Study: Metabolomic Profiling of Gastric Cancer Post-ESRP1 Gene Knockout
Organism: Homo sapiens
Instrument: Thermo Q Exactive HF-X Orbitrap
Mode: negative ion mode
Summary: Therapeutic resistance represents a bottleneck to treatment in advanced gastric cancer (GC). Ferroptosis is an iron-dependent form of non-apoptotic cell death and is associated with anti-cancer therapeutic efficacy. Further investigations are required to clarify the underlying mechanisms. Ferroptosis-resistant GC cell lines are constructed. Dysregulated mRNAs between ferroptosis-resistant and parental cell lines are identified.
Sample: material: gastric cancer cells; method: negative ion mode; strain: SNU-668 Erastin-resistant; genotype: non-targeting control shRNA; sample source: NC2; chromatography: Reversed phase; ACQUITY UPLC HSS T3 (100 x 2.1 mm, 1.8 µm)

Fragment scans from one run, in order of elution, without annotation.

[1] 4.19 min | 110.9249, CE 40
ABUNDANT (>25%)	110.9248
LESS ABUNDANT (5-25%)	90.6777

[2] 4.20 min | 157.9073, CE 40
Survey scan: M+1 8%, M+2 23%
ABUNDANT (>25%)	61.9872, 102.9876, 130.9826
LESS ABUNDANT (5-25%)	70.9977, 86.9927, 114.9878, 125.8721, 131.9835, 157.9073
LOW ABUNDANCE (<5%)	100.9326, 103.9890, 115.9886, 122.8938, 127.8690, 141.8670

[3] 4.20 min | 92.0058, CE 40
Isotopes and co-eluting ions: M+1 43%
ABUNDANT (>25%)	57.5860, 74.9260, 77.4432, 84.2321

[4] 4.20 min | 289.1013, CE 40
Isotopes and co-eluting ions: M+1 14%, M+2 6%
ABUNDANT (>25%)	61.9873, 175.9680
LESS ABUNDANT (5-25%)	131.9773, 146.9616, 147.9725, 174.9551, 176.9656

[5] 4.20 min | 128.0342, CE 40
ABUNDANT (>25%)	128.0341
LESS ABUNDANT (5-25%)	88.0393

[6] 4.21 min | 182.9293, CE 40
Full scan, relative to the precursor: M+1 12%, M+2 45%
ABUNDANT (>25%)	61.9872, 182.9291
LOW ABUNDANCE (<5%)	78.9168, 146.9692, 148.9666

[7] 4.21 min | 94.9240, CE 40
ABUNDANT (>25%)	78.9579, 94.9237
LESS ABUNDANT (5-25%)	79.9559

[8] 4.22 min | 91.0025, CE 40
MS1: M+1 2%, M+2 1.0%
ABUNDANT (>25%)	83.8636

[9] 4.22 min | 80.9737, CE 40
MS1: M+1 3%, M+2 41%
ABUNDANT (>25%)	62.7299, 64.6912

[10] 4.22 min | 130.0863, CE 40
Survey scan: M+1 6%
ABUNDANT (>25%)	102.9877, 130.0862
LESS ABUNDANT (5-25%)	61.9874

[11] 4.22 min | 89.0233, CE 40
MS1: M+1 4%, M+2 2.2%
ABUNDANT (>25%)	89.0233
LOW ABUNDANCE (<5%)	71.0127, 87.0071

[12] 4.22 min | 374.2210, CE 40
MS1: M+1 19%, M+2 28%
ABUNDANT (>25%)	214.8144, 374.2230
LESS ABUNDANT (5-25%)	80.0720, 303.1035

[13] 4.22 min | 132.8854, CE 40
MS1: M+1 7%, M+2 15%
ABUNDANT (>25%)	92.0242, 132.8856
LOW ABUNDANCE (<5%)	52.4227, 57.6689

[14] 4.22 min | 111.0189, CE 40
ABUNDANT (>25%)	110.9251, 111.0191
LESS ABUNDANT (5-25%)	110.8987

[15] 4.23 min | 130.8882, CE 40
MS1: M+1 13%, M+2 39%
ABUNDANT (>25%)	130.8883
LESS ABUNDANT (5-25%)	102.9875
LOW ABUNDANCE (<5%)	85.0654, 103.9896

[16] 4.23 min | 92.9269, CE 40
ABUNDANT (>25%)	92.9270
LESS ABUNDANT (5-25%)	52.2058, 59.5451, 76.4775

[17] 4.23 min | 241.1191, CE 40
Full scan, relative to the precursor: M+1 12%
ABUNDANT (>25%)	128.8911, 197.1286, 241.1195
LESS ABUNDANT (5-25%)	82.0286, 110.9250, 138.9199, 141.1015
LOW ABUNDANCE (<5%)	66.0340, 110.0241, 130.0862, 160.8419, 162.8389, 198.1332, 217.0382

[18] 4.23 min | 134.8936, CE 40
ABUNDANT (>25%)	92.0242, 134.8940
LESS ABUNDANT (5-25%)	99.9252
LOW ABUNDANCE (<5%)	93.0285

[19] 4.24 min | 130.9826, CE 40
ABUNDANT (>25%)	102.9875, 118.4973

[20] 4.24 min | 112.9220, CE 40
ABUNDANT (>25%)	102.9871, 112.9217
LESS ABUNDANT (5-25%)	68.9949, 97.9298

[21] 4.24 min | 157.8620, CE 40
ABUNDANT (>25%)	61.9872, 102.9875, 130.9825
LESS ABUNDANT (5-25%)	70.9976, 86.9926, 114.9876, 125.8722, 131.9838, 157.8624
LOW ABUNDANCE (<5%)	100.9325, 103.9877, 115.9202, 115.9887, 122.8926, 127.8689, 141.8671

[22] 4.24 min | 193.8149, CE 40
ABUNDANT (>25%)	160.8412
LESS ABUNDANT (5-25%)	158.8457
LOW ABUNDANCE (<5%)	61.9872, 160.8901, 193.8149

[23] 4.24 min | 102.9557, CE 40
ABUNDANT (>25%)	76.6391, 88.3891, 92.9588

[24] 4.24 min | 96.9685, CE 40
ABUNDANT (>25%)	78.9580
LESS ABUNDANT (5-25%)	79.9561
LOW ABUNDANCE (<5%)	60.0469

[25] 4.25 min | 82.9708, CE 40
ABUNDANT (>25%)	54.0490, 62.8999, 70.9025

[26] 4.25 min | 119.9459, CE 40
ABUNDANT (>25%)	61.9871, 92.9586
LESS ABUNDANT (5-25%)	57.6294, 76.9635

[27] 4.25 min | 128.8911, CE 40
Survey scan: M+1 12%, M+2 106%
ABUNDANT (>25%)	128.8911
LESS ABUNDANT (5-25%)	102.9875

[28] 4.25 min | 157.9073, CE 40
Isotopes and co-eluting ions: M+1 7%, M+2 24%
ABUNDANT (>25%)	61.9872, 102.9876, 130.9826
LESS ABUNDANT (5-25%)	70.9977, 86.9928, 114.9876, 125.8726, 131.9835, 157.9071
LOW ABUNDANCE (<5%)	100.9325, 103.9893, 115.9205, 122.8929, 127.8693, 131.0072, 141.8670

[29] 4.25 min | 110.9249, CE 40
ABUNDANT (>25%)	110.9247
LESS ABUNDANT (5-25%)	61.1787, 87.0487

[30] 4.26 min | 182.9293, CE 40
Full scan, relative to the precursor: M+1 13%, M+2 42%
ABUNDANT (>25%)	61.9873, 182.9291
LOW ABUNDANCE (<5%)	68.9889, 94.9156, 146.9688

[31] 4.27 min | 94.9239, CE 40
ABUNDANT (>25%)	78.9579, 94.9237
LESS ABUNDANT (5-25%)	79.9565

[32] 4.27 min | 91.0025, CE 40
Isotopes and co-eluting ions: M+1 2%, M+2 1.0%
ABUNDANT (>25%)	63.2273, 64.0113

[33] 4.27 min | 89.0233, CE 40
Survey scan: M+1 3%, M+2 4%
ABUNDANT (>25%)	89.0233
LOW ABUNDANCE (<5%)	62.8865, 71.0127, 87.0077

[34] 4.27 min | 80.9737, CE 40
ABUNDANT (>25%)	80.9157

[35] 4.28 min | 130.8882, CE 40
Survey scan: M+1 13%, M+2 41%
ABUNDANT (>25%)	130.8882
LESS ABUNDANT (5-25%)	102.9880

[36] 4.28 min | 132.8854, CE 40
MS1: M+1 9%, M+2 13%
ABUNDANT (>25%)	132.8852
LESS ABUNDANT (5-25%)	92.0241, 107.0353
LOW ABUNDANCE (<5%)	54.0739

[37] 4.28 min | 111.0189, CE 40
ABUNDANT (>25%)	111.0189
LESS ABUNDANT (5-25%)	52.3194, 53.9028, 60.3379

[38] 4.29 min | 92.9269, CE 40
ABUNDANT (>25%)	92.9271
LESS ABUNDANT (5-25%)	80.0805

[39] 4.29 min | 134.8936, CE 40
ABUNDANT (>25%)	134.8934
LESS ABUNDANT (5-25%)	92.0244
LOW ABUNDANCE (<5%)	80.0799, 99.9246

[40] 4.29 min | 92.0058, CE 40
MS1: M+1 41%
ABUNDANT (>25%)	56.1992

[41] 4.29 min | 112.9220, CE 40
ABUNDANT (>25%)	112.9217
LESS ABUNDANT (5-25%)	56.9224, 80.0795, 97.9287, 102.9883

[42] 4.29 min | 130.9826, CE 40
ABUNDANT (>25%)	86.9927, 102.9875, 115.9197
LESS ABUNDANT (5-25%)	80.0877

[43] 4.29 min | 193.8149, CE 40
ABUNDANT (>25%)	160.8413
LESS ABUNDANT (5-25%)	158.8457
LOW ABUNDANCE (<5%)	61.9873, 193.8151

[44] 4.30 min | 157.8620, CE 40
ABUNDANT (>25%)	61.9872, 102.9875, 130.9826
LESS ABUNDANT (5-25%)	70.9978, 86.9926, 114.9876, 125.8719, 131.9838, 157.8629
LOW ABUNDANCE (<5%)	103.9886, 115.9199, 115.9883, 122.8930, 127.8691, 130.9578, 141.8675

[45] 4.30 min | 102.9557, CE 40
ABUNDANT (>25%)	74.9927, 87.0865, 92.9594, 95.3384

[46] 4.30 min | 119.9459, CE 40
ABUNDANT (>25%)	61.9872, 92.9589
LESS ABUNDANT (5-25%)	76.9643, 80.0867, 83.0938, 94.0562, 110.8931

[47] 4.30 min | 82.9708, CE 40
ABUNDANT (>25%)	58.1562, 80.4522

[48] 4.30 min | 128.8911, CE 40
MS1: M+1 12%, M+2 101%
ABUNDANT (>25%)	128.8910
LOW ABUNDANCE (<5%)	102.9876

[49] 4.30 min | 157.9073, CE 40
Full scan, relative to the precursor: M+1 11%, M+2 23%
ABUNDANT (>25%)	61.9872, 102.9876, 130.9826
LESS ABUNDANT (5-25%)	70.9976, 86.9927, 114.9876, 125.8722, 131.9833, 157.9071
LOW ABUNDANCE (<5%)	87.9942, 100.9328, 103.9895, 115.9202, 122.8939, 127.8688, 141.8666

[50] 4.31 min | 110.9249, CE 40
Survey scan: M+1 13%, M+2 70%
ABUNDANT (>25%)	110.9253
LESS ABUNDANT (5-25%)	80.1166, 85.4368

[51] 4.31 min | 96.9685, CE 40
ABUNDANT (>25%)	78.9579
LESS ABUNDANT (5-25%)	79.9560
